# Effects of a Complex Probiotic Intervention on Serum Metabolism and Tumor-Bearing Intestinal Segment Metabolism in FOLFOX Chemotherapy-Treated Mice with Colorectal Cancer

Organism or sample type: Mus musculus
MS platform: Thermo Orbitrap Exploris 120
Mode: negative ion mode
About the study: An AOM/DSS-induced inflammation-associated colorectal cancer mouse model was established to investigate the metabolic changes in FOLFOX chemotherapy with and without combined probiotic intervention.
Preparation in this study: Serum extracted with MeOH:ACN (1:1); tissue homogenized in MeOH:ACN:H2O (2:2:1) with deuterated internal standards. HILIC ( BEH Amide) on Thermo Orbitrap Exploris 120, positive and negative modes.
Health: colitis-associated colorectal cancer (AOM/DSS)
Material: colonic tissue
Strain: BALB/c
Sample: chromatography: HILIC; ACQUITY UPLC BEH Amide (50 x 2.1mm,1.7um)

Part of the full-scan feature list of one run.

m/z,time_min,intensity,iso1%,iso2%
828.681,3.10,1.6e5,62,-
680.733,3.10,1.4e5,42,-
116.959,3.10,1.4e5,-,-
930.630,3.10,1.3e5,-,-
830.665,3.10,1.3e5,57,-
731.701,3.10,1.3e5,-,-
692.762,3.10,1.2e5,-,-
732.694,3.10,1.1e5,-,-
780.690,3.10,9.8e4,-,-
681.725,3.10,9.5e4,-,-
832.651,3.10,9.3e4,-,-
448.845,3.11,1.1e6,-,-
492.834,3.11,5.2e5,-,-
189.087,3.11,5.1e5,-,-
450.843,3.11,4.1e5,-,-
592.811,3.11,2.2e5,45,-
396.856,3.11,1.6e5,-,-
142.025,3.11,1.3e5,-,-
248.972,3.11,9.6e4,-,-
131.034,3.11,9.1e4,-,-
233.077,3.12,4.2e5,-,-
117.954,3.12,2.1e5,-,-
532.790,3.12,1.9e5,-,-
611.776,3.12,1.0e5,-,-
252.892,3.13,1.1e6,4,24
432.814,3.13,8.0e5,-,-
394.858,3.13,4.3e5,-,-
434.812,3.13,3.0e5,-,-
591.807,3.13,2.9e5,-,-
161.944,3.13,2.5e5,-,-
494.833,3.13,2.2e5,-,-
390.803,3.13,1.7e5,-,-
295.905,3.13,1.6e5,-,-
292.827,3.13,1.5e5,-,-
434.793,3.13,1.5e5,-,-
532.768,3.13,1.3e5,52,43
592.788,3.13,1.3e5,52,-
711.241,3.13,9.4e4,-,-
296.882,3.14,3.3e5,-,-
181.014,3.14,2.0e5,-,-
156.004,3.14,1.7e5,-,-
201.113,3.14,1.6e5,-,-
125.900,3.14,1.2e5,-,-
396.837,3.14,1.1e5,-,-
494.813,3.14,1.1e5,-,-
549.797,3.14,9.3e4,-,-
449.848,3.14,9.2e4,-,-
304.114,3.15,4.4e5,-,-
171.066,3.15,4.0e5,-,-
493.830,3.15,3.0e5,-,-
103.003,3.15,2.6e5,-,-
670.835,3.15,1.8e5,-,-
451.820,3.15,1.7e5,-,-
495.829,3.15,1.0e5,-,-
730.844,3.15,9.7e4,-,-
167.021,3.16,7.6e5,-,-
435.788,3.16,9.9e4,-,-
355.841,3.16,9.6e4,-,-
395.853,3.18,3.5e5,-,-
175.072,3.18,2.9e5,-,-
353.843,3.18,2.7e5,-,-
215.103,3.18,1.8e5,-,-
530.848,3.18,1.6e5,-,-
612.795,3.18,1.0e5,-,-
397.851,3.18,9.6e4,-,-
474.882,3.19,4.2e5,12,29
572.858,3.19,3.2e5,12,-
592.932,3.19,1.6e5,28,45
174.040,3.19,1.2e5,-,-
514.816,3.19,1.2e5,-,-
496.953,3.19,1.1e5,-,-
227.067,3.20,4.5e5,10,-
292.060,3.20,2.5e5,-,-
490.913,3.20,2.2e5,-,-
337.812,3.20,1.2e5,-,-
376.905,3.21,5.8e5,8,25
494.955,3.21,3.3e5,-,-
432.871,3.21,2.6e5,-,-
321.082,3.21,2.3e5,-,-
196.001,3.21,1.6e5,-,-
228.027,3.21,1.5e5,-,-
477.856,3.21,1.3e5,-,-
632.870,3.21,1.0e5,-,-
205.082,3.22,9.9e5,-,-
334.894,3.22,4.5e5,-,-
515.101,3.22,3.3e5,26,-
318.863,3.22,2.4e5,-,-
388.064,3.22,2.1e5,-,-
297.876,3.22,1.7e5,-,-
416.840,3.22,1.6e5,-,-
162.939,3.23,1.2e6,-,-
290.087,3.23,7.0e5,13,-
185.093,3.23,5.9e5,-,-
163.024,3.23,2.8e5,-,-
174.992,3.23,9.9e4,-,-
164.937,3.23,9.5e4,-,-
392.936,3.25,2.2e5,-,-
136.964,3.25,2.1e5,-,-
329.918,3.25,1.2e5,-,-
575.834,3.25,1.2e5,-,-
218.006,3.25,1.1e5,-,-
576.959,3.25,1.1e5,-,-
336.892,3.25,9.9e4,-,-
130.014,3.25,9.8e4,-,-
278.928,3.26,7.2e5,8,15
236.918,3.26,3.3e5,-,-
478.982,3.26,2.0e5,22,28
379.879,3.26,2.0e5,-,-
294.028,3.26,1.8e5,-,-
294.959,3.26,1.4e5,-,-
556.885,3.26,1.3e5,-,-
246.013,3.26,1.3e5,-,-
337.869,3.26,1.3e5,-,-
219.977,3.26,1.3e5,-,-
86.024,3.26,1.1e5,-,-
281.903,3.26,1.0e5,-,-
243.038,3.26,9.8e4,-,-
96.969,3.26,9.5e4,-,-
145.061,3.27,8.9e5,5,-
199.035,3.27,5.8e5,-,-
458.908,3.27,2.2e5,-,-
230.039,3.27,2.0e5,-,-
381.005,3.27,1.8e5,-,-
220.886,3.27,1.7e5,-,-
416.897,3.27,1.5e5,-,-
474.939,3.27,1.4e5,-,-
108.012,3.28,9.6e5,-,-
254.014,3.28,8.6e5,-,-
306.039,3.28,5.8e5,-,-
360.931,3.28,5.0e5,-,-
415.230,3.28,3.7e5,-,-
318.921,3.28,2.7e5,-,-
236.004,3.28,2.7e5,-,-
376.962,3.28,2.4e5,-,-
283.028,3.28,2.0e5,-,-
238.993,3.28,1.7e5,-,-
363.905,3.28,1.3e5,-,-
241.046,3.28,9.5e4,-,-
302.889,3.28,9.3e4,-,-
418.973,3.28,9.1e4,-,-
344.957,3.29,8.9e5,-,-
426.960,3.29,8.6e5,-,-
262.954,3.29,8.3e5,-,-
508.963,3.29,7.3e5,-,-
442.991,3.29,6.9e5,-,-
360.988,3.29,6.2e5,-,-
402.998,3.29,4.9e5,-,-
130.050,3.29,4.3e5,-,-
485.001,3.29,4.2e5,-,-
220.944,3.29,2.3e5,-,-
278.985,3.29,2.1e5,-,-
365.030,3.29,1.5e5,-,-
463.009,3.29,1.4e5,-,-
450.921,3.29,1.2e5,-,-
524.993,3.30,3.0e5,-,-
161.056,3.30,1.9e5,-,-
553.957,3.30,1.8e5,-,-
447.033,3.30,1.3e5,-,-
416.051,3.32,6.5e5,-,-
334.048,3.32,5.3e5,-,-
604.017,3.32,4.0e5,-,-
252.045,3.32,3.9e5,-,-
498.053,3.32,3.8e5,-,-
681.958,3.32,2.6e5,-,-
522.015,3.32,2.4e5,-,-
966.957,3.32,1.7e5,-,-
175.072,3.33,1.1e6,-,-
173.017,3.33,9.7e5,-,-
762.958,3.33,9.6e5,-,-
586.972,3.33,9.1e5,11,-
545.970,3.33,8.7e5,13,-
627.973,3.33,8.5e5,-,-
647.970,3.33,6.0e5,-,-
668.975,3.33,5.0e5,40,-
721.956,3.33,4.5e5,-,-
533.987,3.33,4.5e5,-,-
926.964,3.33,4.4e5,28,-
553.985,3.33,4.0e5,37,-
659.949,3.33,3.7e5,-,-
594.988,3.33,3.7e5,-,-
700.953,3.33,3.5e5,-,-
709.976,3.33,3.5e5,-,-
733.937,3.33,3.5e5,-,-
884.953,3.33,3.1e5,51,-
512.984,3.33,2.2e5,-,-
860.991,3.33,2.1e5,-,-
791.979,3.33,2.0e5,-,-
652.436,3.33,1.9e5,-,-
822.977,3.33,1.8e5,-,-
337.235,3.33,1.7e5,-,-
619.450,3.33,1.6e5,-,-
729.974,3.33,1.6e5,-,-
722.459,3.33,1.5e5,-,-
734.438,3.33,1.5e5,-,-
701.455,3.33,1.3e5,-,-
741.953,3.33,1.2e5,-,-
869.920,3.33,1.2e5,-,-
904.981,3.33,1.1e5,-,-
897.944,3.33,1.1e5,-,-
151.026,3.33,9.9e4,-,-
